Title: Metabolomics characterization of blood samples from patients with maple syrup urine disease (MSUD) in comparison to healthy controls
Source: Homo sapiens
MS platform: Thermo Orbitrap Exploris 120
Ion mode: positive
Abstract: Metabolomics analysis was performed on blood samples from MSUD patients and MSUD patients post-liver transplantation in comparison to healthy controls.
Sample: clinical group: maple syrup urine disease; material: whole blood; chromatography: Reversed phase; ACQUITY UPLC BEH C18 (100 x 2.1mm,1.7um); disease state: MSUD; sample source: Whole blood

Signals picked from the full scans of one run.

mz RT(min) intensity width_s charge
274.0814 0.88 6.2e5 2 -
307.0837 0.88 5.3e5 3 -
245.0591 0.88 5.1e5 2 -
645.1859 0.88 4.6e5 2 -
360.2243 0.88 4.2e5 2 -
182.5280 0.88 4.2e5 1 -
151.0577 0.88 3.9e5 2 -
397.2195 0.88 2.5e5 2 -
171.1492 0.88 2.4e5 16 -
128.9044 0.88 2.1e5 3 -
220.9983 0.88 1.8e5 3 -
252.1631 0.88 1.5e5 2 -
77.0231 0.88 1.6e6 2 -
332.0753 0.88 1.6e6 2 -
166.0724 0.88 1.6e6 2 -
444.1297 0.88 1.3e6 2 -
68.3532 0.88 9.6e5 2 -
613.1769 0.88 9.5e5 2 1
251.0696 0.88 9.4e5 2 -
201.0869 0.88 9.3e5 2 -
214.6470 0.88 9.2e5 2 2
241.2219 0.88 7.1e5 1 -
291.0642 0.88 6.7e5 2 -
162.0219 0.88 6.0e5 2 -
300.2029 0.88 6.0e5 1 -
231.1395 0.88 5.7e5 2 -
201.1233 0.88 5.2e5 2 -
922.2594 0.88 4.8e5 1 1
346.0380 0.88 4.0e5 2 -
254.5890 0.88 3.6e5 2 -
77.0223 0.88 3.3e5 2 -
84.0450 0.88 3.1e5 2 -
311.0841 0.88 2.5e5 2 -
218.7904 0.88 2.4e5 2 -
77.2739 0.88 2.1e5 2 -
482.0771 0.88 2.1e5 2 -
131.9037 0.88 2.1e5 5 -
236.1680 0.88 1.9e5 2 -
151.0554 0.88 1.9e5 2 -
290.0804 0.89 8.5e5 3 -
600.1821 0.89 8.0e5 3 1
231.0975 0.89 7.7e5 2 -
76.0211 0.89 6.2e5 2 -
383.1673 0.89 5.6e5 2 -
364.1174 0.89 5.1e5 2 -
232.5979 0.89 3.7e5 1 -
271.6866 0.89 2.6e5 2 -
653.1220 0.89 2.4e5 2 -
434.5028 0.89 1.8e5 4 -
307.0968 0.89 1.7e5 3 -
173.1283 0.89 1.4e5 2 -
130.9047 0.89 1.3e5 5 -
234.0971 0.89 8.0e5 2 -
412.1386 0.89 5.5e5 2 -
180.0999 0.89 2.5e5 2 -
509.1551 0.89 2.3e5 2 -
428.2870 0.89 2.1e5 2 -
406.1457 0.89 1.3e5 4 -
671.0946 0.89 1.2e5 2 -
359.1562 0.89 7.3e5 2 1
232.1293 0.89 6.8e5 2 -
215.1391 0.89 6.3e5 4 -
325.1617 0.89 5.5e5 2 -
255.0810 0.89 4.6e5 2 -
405.2091 0.89 1.4e5 1 -
378.0967 0.90 5.4e5 2 -
276.1189 0.90 5.2e5 2 -
653.0937 0.90 3.6e5 4 -
302.1533 0.90 3.4e5 3 -
230.1519 0.90 3.0e5 2 -
215.0162 0.90 2.5e5 1 -
244.1292 0.90 2.1e5 4 -
258.1392 0.90 2.1e5 3 -
129.0185 0.90 2.0e5 2 -
598.1664 0.90 1.7e5 2 -
103.0392 0.90 1.5e5 1 -
382.1279 0.90 1.3e5 2 -
380.1122 0.90 1.3e5 4 -
366.0966 0.90 8.7e5 3 1
182.1037 0.90 6.7e5 4 -
291.0823 0.90 4.4e5 2 -
218.1135 0.90 4.2e5 3 -
352.1171 0.90 4.0e5 4 -
383.1384 0.90 3.4e5 2 -
147.0513 0.90 3.2e5 3 -
208.0639 0.90 2.8e5 2 -
195.7954 0.90 2.0e5 2 -
258.8203 0.90 1.8e5 2 -
293.1895 0.90 1.8e5 2 -
188.0553 0.90 1.6e5 2 -
96.0446 0.90 1.3e5 2 -
90.5260 0.91 1.7e6 3 -
330.0730 0.91 1.4e6 3 1
246.1449 0.91 7.2e5 3 -
346.0470 0.91 7.1e5 4 -
153.0407 0.91 5.2e5 2 -
311.1459 0.91 4.3e5 2 -
194.6314 0.91 2.9e5 2 -
409.9098 0.91 2.3e5 1 -
140.9872 0.91 2.3e5 3 -
